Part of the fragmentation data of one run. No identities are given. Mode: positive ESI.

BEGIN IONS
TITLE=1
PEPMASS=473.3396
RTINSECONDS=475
312.294 12
311.295 100
267.268 3
265.163 3
227.201 3
177.112 11
171.142 3
133.085 20
89.060 22
85.100 3
END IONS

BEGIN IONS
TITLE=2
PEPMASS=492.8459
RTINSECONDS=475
484.334 6
312.299 25
311.293 100
297.278 5
267.268 6
193.193 3
177.113 9
133.085 15
123.118 3
89.059 26
END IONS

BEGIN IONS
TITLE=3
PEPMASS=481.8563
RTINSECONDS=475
464.405 11
463.397 29
312.297 16
311.295 100
267.261 5
177.110 10
166.093 7
151.094 6
133.085 13
89.060 12
END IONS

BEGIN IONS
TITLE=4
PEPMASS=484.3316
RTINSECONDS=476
464.398 5
351.211 7
313.295 7
312.299 18
311.295 100
267.268 7
177.112 5
133.085 5
97.101 5
89.060 9
END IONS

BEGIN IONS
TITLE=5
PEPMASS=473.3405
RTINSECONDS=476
313.302 5
312.301 18
311.295 100
178.114 4
177.112 13
171.136 5
134.088 6
133.085 22
123.117 4
89.059 26
END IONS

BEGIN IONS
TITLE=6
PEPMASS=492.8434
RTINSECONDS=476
312.301 21
311.294 100
297.285 4
267.271 9
177.110 10
155.100 5
133.086 8
117.093 6
95.085 4
89.059 16
END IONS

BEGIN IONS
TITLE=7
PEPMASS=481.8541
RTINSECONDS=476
464.397 16
463.400 52
312.299 23
311.295 100
239.149 6
221.134 8
210.118 9
177.111 12
133.085 16
89.059 19
END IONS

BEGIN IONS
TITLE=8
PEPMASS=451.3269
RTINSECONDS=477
313.302 5
312.298 24
311.295 100
265.161 5
227.202 6
221.137 4
177.111 5
171.135 6
133.087 28
89.060 27
END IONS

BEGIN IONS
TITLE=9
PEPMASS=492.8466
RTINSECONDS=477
312.299 28
311.295 100
177.110 10
166.090 5
155.100 8
133.086 17
102.068 5
95.086 6
89.058 9
87.045 7
END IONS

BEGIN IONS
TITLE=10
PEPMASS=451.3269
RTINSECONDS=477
312.296 20
311.292 100
309.197 6
177.110 6
171.141 6
133.084 37
131.069 5
97.102 6
89.059 29
81.071 5
END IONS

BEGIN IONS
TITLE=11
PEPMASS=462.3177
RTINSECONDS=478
383.310 8
312.303 20
311.297 100
311.255 12
270.118 8
267.267 17
199.123 10
177.110 8
133.084 16
89.059 16
END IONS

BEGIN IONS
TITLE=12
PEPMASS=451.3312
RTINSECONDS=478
448.784 9
313.297 10
312.291 14
311.294 100
177.110 10
133.088 14
124.083 6
111.113 8
97.099 8
89.063 22
END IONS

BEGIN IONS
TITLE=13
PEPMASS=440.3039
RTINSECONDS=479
438.497 29
421.390 16
354.341 18
353.222 15
312.300 35
311.297 100
311.249 16
193.200 16
177.116 19
97.104 20
END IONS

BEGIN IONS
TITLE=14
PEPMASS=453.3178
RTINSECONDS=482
453.323 100
446.783 5
443.304 4
388.236 5
387.734 5
318.696 5
312.293 4
311.296 13
221.149 7
149.131 6
END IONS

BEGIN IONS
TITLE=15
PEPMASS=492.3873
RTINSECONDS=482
475.359 7
323.292 5
313.296 11
312.300 37
312.270 5
311.294 100
173.096 4
165.089 5
103.038 5
89.060 6
END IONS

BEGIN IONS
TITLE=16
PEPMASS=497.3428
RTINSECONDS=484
497.348 100
495.569 8
494.567 15
439.328 6
422.333 4
359.924 5
311.292 14
133.092 6
97.100 4
87.042 7
END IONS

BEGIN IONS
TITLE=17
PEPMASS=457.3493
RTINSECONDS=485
457.351 66
442.374 11
440.354 7
312.299 16
311.294 100
303.260 8
285.254 7
285.225 9
166.078 9
151.142 8
END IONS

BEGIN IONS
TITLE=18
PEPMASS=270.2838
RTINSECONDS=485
212.072 70
204.054 100
156.984 57
END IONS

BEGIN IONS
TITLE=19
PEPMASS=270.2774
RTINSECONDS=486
270.280 100
252.266 4
240.099 2
224.243 3
169.194 3
158.925 4
85.103 3
83.085 3
END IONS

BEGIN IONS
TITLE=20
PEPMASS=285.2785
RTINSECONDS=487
285.282 100
283.263 23
215.192 17
205.191 15
186.063 24
182.997 12
175.146 17
152.060 14
89.061 20
86.096 16
END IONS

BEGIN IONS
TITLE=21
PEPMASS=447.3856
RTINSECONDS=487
447.390 5
445.377 9
428.359 8
427.352 12
283.261 13
166.091 19
165.091 100
151.070 7
137.095 11
119.083 5
END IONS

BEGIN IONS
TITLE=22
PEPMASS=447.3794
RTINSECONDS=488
447.379 7
445.371 9
428.355 6
427.349 9
283.257 8
189.089 4
166.093 13
165.090 100
149.099 4
83.084 4
END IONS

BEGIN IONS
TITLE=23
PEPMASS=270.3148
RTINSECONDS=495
270.312 100
253.161 5
223.140 6
141.164 6
113.133 6
98.105 6
83.087 8
81.961 9
END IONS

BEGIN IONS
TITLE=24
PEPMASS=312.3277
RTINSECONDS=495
312.327 100
246.935 7
167.144 5
151.150 5
125.094 5
111.117 6
109.101 10
100.111 5
83.084 8
81.070 5
END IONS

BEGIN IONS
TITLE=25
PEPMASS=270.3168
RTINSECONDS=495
227.260 85
186.052 100
END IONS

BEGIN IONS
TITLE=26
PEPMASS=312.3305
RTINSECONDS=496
312.326 100
310.323 6
293.284 5
276.275 8
255.244 7
242.169 7
227.196 5
218.177 8
129.088 6
111.117 5
END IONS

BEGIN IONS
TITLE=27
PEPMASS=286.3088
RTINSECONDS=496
286.311 100
284.334 16
284.294 15
202.085 6
188.063 6
186.052 14
175.064 30
146.060 6
136.119 5
83.086 5
END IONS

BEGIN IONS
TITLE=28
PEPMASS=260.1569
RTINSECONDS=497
231.121 15
200.105 19
199.149 20
198.098 15
189.077 51
188.071 13
185.873 13
175.063 100
161.048 15
146.057 43
END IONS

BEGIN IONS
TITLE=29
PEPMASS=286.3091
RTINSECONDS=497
286.312 100
284.294 16
284.216 6
249.890 4
226.166 6
188.072 5
186.056 8
175.065 7
147.080 5
113.130 5
END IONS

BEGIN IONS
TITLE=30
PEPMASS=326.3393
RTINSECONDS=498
326.341 100
310.312 6
307.212 6
286.308 14
283.178 6
250.254 6
158.150 6
130.125 7
129.073 6
119.087 9
END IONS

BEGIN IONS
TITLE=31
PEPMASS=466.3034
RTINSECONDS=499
466.306 100
455.336 15
445.394 15
421.356 19
341.287 51
208.062 16
205.161 15
163.145 14
149.131 16
126.022 44
END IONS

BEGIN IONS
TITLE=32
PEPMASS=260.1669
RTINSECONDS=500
260.164 100
231.027 2
229.871 2
188.090 2
175.062 20
174.080 2
162.047 3
147.068 6
146.060 4
133.051 3
END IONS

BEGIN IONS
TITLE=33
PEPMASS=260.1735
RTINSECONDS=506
258.284 9
231.024 18
201.167 8
188.065 12
187.142 10
176.073 9
175.063 100
162.058 8
161.047 8
146.058 9
END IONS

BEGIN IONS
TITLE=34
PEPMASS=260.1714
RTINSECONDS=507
258.283 30
258.154 11
252.796 14
231.015 10
188.069 43
186.058 11
176.067 11
175.061 100
147.066 18
146.059 11
END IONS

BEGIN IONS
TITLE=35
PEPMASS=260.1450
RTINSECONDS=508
258.151 7
200.108 8
189.066 8
188.070 14
176.046 8
175.062 100
174.055 7
163.002 9
130.068 7
95.086 7
END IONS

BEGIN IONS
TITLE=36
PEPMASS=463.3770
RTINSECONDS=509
463.382 100
445.366 45
311.291 33
282.079 22
261.220 17
214.202 17
165.092 23
115.070 17
109.099 16
97.096 17
END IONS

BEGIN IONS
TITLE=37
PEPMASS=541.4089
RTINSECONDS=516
541.408 100
539.410 6
538.540 3
513.073 2
313.302 2
287.280 2
284.299 4
282.278 3
203.077 3
142.027 5
END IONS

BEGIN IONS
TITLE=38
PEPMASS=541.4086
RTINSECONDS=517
541.408 100
539.398 5
312.291 5
311.294 4
298.272 6
283.285 8
283.256 7
282.279 9
142.026 5
133.091 4
END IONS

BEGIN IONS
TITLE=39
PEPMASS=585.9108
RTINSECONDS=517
585.914 29
583.424 6
582.917 7
582.404 11
309.274 8
283.269 5
228.203 19
227.201 100
199.133 8
131.105 5
END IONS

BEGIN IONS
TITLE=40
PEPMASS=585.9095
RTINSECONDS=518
585.911 27
583.466 5
583.423 6
582.896 7
582.396 8
567.495 12
558.016 5
255.231 5
228.203 19
227.199 100
END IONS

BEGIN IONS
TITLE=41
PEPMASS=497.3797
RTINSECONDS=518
497.380 100
495.569 34
494.568 55
453.304 6
313.307 6
284.223 3
195.139 4
160.076 20
98.986 5
87.043 4
END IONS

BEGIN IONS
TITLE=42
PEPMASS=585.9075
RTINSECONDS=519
585.912 22
583.940 9
583.438 11
567.486 7
547.513 6
343.333 6
228.202 36
227.200 100
199.175 6
177.109 7
END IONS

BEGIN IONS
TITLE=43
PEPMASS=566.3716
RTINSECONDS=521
566.372 100
564.401 11
563.890 11
311.294 11
310.316 10
255.233 8
228.205 12
227.200 74
183.173 6
87.044 7
END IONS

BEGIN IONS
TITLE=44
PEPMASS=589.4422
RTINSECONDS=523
587.424 6
255.233 15
227.200 100
200.170 7
199.169 96
175.134 13
173.156 6
171.139 10
117.089 13
115.111 10
END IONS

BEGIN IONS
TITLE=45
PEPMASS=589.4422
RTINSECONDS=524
255.232 33
228.204 12
227.201 99
200.172 8
199.168 100
175.135 10
173.152 10
171.137 25
117.091 19
115.113 6
END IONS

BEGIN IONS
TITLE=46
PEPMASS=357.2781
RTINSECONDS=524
357.276 100
355.375 12
355.257 21
262.183 13
261.186 19
176.118 12
175.151 17
147.118 28
119.083 15
109.098 22
END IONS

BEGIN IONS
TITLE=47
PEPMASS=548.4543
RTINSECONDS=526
312.299 11
311.297 37
233.173 7
228.205 13
227.201 66
200.172 14
199.169 100
186.120 7
171.130 7
135.117 8
END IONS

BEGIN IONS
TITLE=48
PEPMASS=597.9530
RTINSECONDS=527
311.294 30
255.234 29
243.178 41
231.196 63
214.154 31
185.134 34
173.153 100
117.088 65
115.111 86
81.031 37
END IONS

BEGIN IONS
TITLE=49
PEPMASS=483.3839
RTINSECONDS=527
483.379 100
481.383 15
480.554 32
428.750 8
277.178 12
233.187 16
189.162 13
135.118 13
133.102 15
121.103 12
END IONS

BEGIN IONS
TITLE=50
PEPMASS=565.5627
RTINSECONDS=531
565.566 45
550.561 8
327.336 30
311.296 22
310.310 76
309.314 8
283.286 19
282.280 100
280.261 10
215.140 8
END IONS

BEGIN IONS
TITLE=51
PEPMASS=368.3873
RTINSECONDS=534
368.386 100
366.369 7
276.208 8
175.124 9
172.168 5
144.137 35
131.104 6
121.108 7
110.105 7
85.102 6
END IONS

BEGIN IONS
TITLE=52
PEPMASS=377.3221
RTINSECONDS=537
377.320 100
375.295 11
358.291 16
227.198 11
221.154 14
147.113 12
143.088 14
137.040 11
123.117 11
82.064 12
END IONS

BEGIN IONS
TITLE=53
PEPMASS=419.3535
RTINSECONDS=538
419.349 65
391.817 7
334.041 6
251.033 6
228.205 6
171.113 5
153.053 100
141.052 8
125.061 8
98.983 6
END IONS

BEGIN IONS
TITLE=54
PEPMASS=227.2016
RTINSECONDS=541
227.200 100
208.171 11
163.055 7
83.087 9
END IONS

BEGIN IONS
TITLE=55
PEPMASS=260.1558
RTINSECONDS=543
207.118 17
188.072 16
185.084 10
176.069 32
175.063 100
156.082 9
148.070 9
146.061 14
118.069 9
115.047 10
END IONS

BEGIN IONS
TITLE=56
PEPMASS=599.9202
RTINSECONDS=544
599.923 69
597.434 67
256.236 43
255.231 100
228.207 27
227.201 81
133.084 15
117.090 37
109.098 12
87.042 15
END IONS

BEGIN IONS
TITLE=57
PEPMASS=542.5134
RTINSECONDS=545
542.517 100
525.510 11
524.505 53
507.493 9
506.495 22
284.298 7
270.280 25
238.256 10
167.142 6
137.134 6
END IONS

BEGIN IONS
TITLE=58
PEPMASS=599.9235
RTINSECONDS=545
599.925 26
597.453 20
317.209 16
265.221 9
256.241 12
255.232 100
227.200 80
109.102 13
105.037 10
87.042 21
END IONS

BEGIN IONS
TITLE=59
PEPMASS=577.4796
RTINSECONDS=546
577.478 100
575.465 18
323.254 8
310.314 3
296.236 4
295.226 10
293.212 3
255.231 11
227.200 7
117.092 6
END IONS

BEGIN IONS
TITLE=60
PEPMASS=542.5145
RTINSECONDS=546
542.517 100
525.512 14
524.501 64
523.485 11
506.506 33
284.300 16
270.278 49
256.267 11
252.264 11
123.118 11
END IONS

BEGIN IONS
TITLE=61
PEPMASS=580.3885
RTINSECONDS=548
580.386 69
578.480 56
577.914 7
577.480 100
577.299 7
295.211 6
255.235 11
228.200 5
227.201 21
117.092 6
END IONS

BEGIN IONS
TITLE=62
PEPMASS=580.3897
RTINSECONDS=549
580.389 86
578.481 40
578.433 14
577.912 13
577.477 100
295.225 9
279.230 11
256.236 9
233.179 15
176.139 9
END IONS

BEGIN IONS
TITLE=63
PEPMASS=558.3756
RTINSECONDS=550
558.373 57
556.376 20
519.478 20
284.267 26
283.263 48
266.256 15
265.252 27
255.231 100
237.221 18
135.115 16
END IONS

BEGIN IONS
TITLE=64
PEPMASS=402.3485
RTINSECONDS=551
402.350 100
313.993 17
177.090 13
150.067 7
149.094 5
138.067 16
137.059 36
137.037 7
133.098 6
83.087 5
END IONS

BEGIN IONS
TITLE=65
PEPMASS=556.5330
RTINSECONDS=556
556.531 100
554.507 11
554.436 6
539.524 25
538.517 50
520.503 13
271.282 7
270.278 29
252.268 15
227.202 33
END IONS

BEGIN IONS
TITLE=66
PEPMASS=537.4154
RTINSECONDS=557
537.412 100
370.725 6
300.308 5
298.236 5
282.277 29
264.270 7
255.233 5
198.910 12
147.119 6
95.080 5
END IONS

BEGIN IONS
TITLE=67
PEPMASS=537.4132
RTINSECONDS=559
537.415 100
371.159 6
283.279 13
282.278 39
265.268 6
264.267 7
227.199 6
198.909 7
113.091 6
87.043 10
END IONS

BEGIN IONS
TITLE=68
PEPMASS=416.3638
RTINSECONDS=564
416.364 100
414.374 5
205.118 8
191.106 14
177.090 8
163.075 7
152.078 17
151.075 98
150.068 13
123.081 6
END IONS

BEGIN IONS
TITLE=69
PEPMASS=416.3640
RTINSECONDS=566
416.366 100
205.120 2
191.105 16
177.090 8
164.082 2
152.080 9
151.075 46
150.067 6
149.059 2
123.079 2
END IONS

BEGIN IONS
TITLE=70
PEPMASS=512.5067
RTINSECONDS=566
512.500 100
510.405 20
495.496 54
494.494 87
270.271 20
252.278 16
242.250 18
177.105 23
160.077 39
159.092 50
END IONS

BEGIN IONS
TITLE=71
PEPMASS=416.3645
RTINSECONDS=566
416.365 100
414.388 3
205.121 6
191.107 15
177.088 4
152.079 9
151.075 59
150.067 7
149.096 3
121.064 3
END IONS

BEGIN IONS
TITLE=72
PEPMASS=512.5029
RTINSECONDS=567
512.499 100
495.499 38
494.499 82
271.278 16
270.281 57
252.266 20
242.244 27
177.103 24
160.076 71
159.088 32
END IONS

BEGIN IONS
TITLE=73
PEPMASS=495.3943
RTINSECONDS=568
457.333 8
435.360 18
267.170 13
222.149 7
183.172 7
175.138 7
144.081 12
137.009 6
98.983 100
88.048 7
END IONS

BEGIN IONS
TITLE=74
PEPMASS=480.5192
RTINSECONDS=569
480.518 100
478.527 5
268.169 4
256.261 5
177.091 6
172.166 6
100.991 4
98.980 23
95.080 6
87.045 16
END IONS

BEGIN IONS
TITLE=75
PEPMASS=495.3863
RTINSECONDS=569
457.347 8
436.362 11
435.364 28
284.300 8
267.170 58
255.235 13
137.136 8
116.990 15
98.984 100
87.047 9
END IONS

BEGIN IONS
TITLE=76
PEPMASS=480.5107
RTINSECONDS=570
480.516 100
465.392 5
437.362 5
311.132 6
267.159 6
256.269 5
200.203 6
124.939 8
98.984 25
87.016 6
END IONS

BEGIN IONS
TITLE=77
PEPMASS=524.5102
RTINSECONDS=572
522.601 100
507.492 7
506.492 20
489.495 4
485.235 4
282.279 8
265.275 4
264.268 29
252.272 4
123.114 4
END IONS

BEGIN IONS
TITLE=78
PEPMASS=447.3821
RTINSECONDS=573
447.387 100
445.234 77
429.369 46
205.121 14
181.087 16
165.090 78
163.076 28
153.161 14
139.078 16
135.080 41
END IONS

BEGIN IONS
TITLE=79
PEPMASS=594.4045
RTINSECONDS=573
594.401 100
592.427 18
591.931 17
340.302 9
299.254 12
255.231 13
227.199 11
166.128 9
142.130 9
87.042 14
END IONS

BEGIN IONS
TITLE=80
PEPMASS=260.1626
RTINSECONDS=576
260.163 100
258.117 4
202.086 4
188.069 4
186.063 4
177.070 6
176.065 4
175.063 22
148.074 4
130.045 3
END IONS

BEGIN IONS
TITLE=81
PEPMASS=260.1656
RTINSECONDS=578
260.164 100
231.020 2
202.136 2
202.089 3
189.079 2
189.052 2
188.071 6
175.063 15
147.067 2
146.058 5
END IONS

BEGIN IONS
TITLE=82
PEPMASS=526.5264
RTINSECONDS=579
524.604 39
523.600 100
523.542 15
509.515 15
508.505 56
491.502 16
284.289 24
254.286 21
242.252 27
203.132 25
END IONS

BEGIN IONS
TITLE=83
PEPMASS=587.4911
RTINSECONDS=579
585.393 11
284.268 41
283.265 21
266.249 23
265.254 26
256.239 14
255.232 100
227.200 62
157.123 12
153.131 12
END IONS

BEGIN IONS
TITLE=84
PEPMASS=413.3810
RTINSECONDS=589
413.378 100
411.200 14
259.204 10
255.211 11
177.082 10
173.140 20
143.086 16
123.118 11
105.990 13
97.066 20
END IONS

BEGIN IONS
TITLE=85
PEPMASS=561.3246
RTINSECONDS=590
561.321 100
559.378 84
515.331 13
461.430 12
396.811 11
327.332 11
282.285 25
278.257 11
127.082 11
124.087 25
END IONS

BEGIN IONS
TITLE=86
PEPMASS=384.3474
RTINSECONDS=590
384.345 100
369.324 12
368.322 18
197.110 9
188.128 28
187.124 65
186.114 17
185.105 21
173.106 14
172.100 22
END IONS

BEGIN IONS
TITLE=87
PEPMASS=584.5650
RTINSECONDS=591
584.562 100
582.553 10
567.560 15
566.550 68
548.538 21
298.312 55
280.300 29
268.260 13
188.831 9
109.096 10
END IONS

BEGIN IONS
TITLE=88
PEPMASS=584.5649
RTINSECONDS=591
584.562 100
568.564 10
567.560 18
566.548 55
549.548 14
548.537 18
298.310 34
281.307 8
280.301 21
268.262 15
END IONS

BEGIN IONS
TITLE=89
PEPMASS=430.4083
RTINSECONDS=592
430.404 100
428.307 6
397.378 9
261.191 5
219.146 4
215.179 5
179.103 5
165.090 16
147.116 6
135.120 5
END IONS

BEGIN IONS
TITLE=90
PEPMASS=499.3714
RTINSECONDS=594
499.375 100
485.342 10
481.331 8
457.292 17
411.321 8
198.089 10
176.151 9
175.151 8
133.023 27
87.043 7
END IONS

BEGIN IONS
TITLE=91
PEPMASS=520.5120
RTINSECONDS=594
518.464 18
517.333 36
480.326 24
311.104 18
264.265 100
254.281 18
252.265 32
236.238 18
98.985 18
96.082 18
END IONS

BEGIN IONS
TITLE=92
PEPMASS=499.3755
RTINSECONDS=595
499.373 100
496.381 11
496.272 9
457.339 20
454.305 9
243.118 8
203.131 12
133.027 20
98.985 12
87.045 16
END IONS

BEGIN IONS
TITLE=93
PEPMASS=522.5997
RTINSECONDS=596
522.600 100
520.505 7
506.526 4
313.273 4
270.318 5
268.299 4
265.272 4
264.269 12
236.243 4
172.171 3
END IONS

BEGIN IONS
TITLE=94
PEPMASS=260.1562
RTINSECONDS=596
258.276 18
224.930 27
188.070 33
187.099 21
176.067 33
175.065 100
159.115 20
146.060 39
133.095 20
85.096 24
END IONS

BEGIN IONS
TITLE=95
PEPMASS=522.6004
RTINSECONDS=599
522.597 100
520.505 6
479.344 6
479.296 5
478.462 5
283.263 4
264.250 4
263.199 4
222.141 4
190.901 4
END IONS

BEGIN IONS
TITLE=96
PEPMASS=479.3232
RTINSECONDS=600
479.324 100
477.426 9
477.325 9
476.437 21
311.133 7
298.084 8
227.201 9
99.991 9
98.983 37
87.043 9
END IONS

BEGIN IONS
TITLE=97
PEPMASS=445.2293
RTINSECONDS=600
445.235 100
443.340 8
443.294 27
429.279 5
399.279 8
399.246 6
388.101 6
165.095 15
135.120 7
89.062 8
END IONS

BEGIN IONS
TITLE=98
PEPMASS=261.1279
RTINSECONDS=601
261.130 100
259.277 10
188.072 14
175.061 26
148.069 9
147.066 7
145.059 7
130.063 6
85.099 9
END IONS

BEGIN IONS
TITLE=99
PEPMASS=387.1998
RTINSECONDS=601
387.196 100
385.256 16
371.217 5
347.228 5
342.198 6
341.200 10
325.120 6
321.200 4
295.178 10
189.013 5
END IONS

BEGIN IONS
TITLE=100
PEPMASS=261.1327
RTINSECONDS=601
261.132 100
231.034 13
230.124 16
188.062 21
176.065 14
175.059 49
158.063 14
149.059 14
136.068 10
END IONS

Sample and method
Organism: Homo sapiens
MS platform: maXis
Study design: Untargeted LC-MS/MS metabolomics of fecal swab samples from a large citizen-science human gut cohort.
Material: feces
Extract: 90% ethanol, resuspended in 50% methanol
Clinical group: healthy
Data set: AmericanGut3K dataset
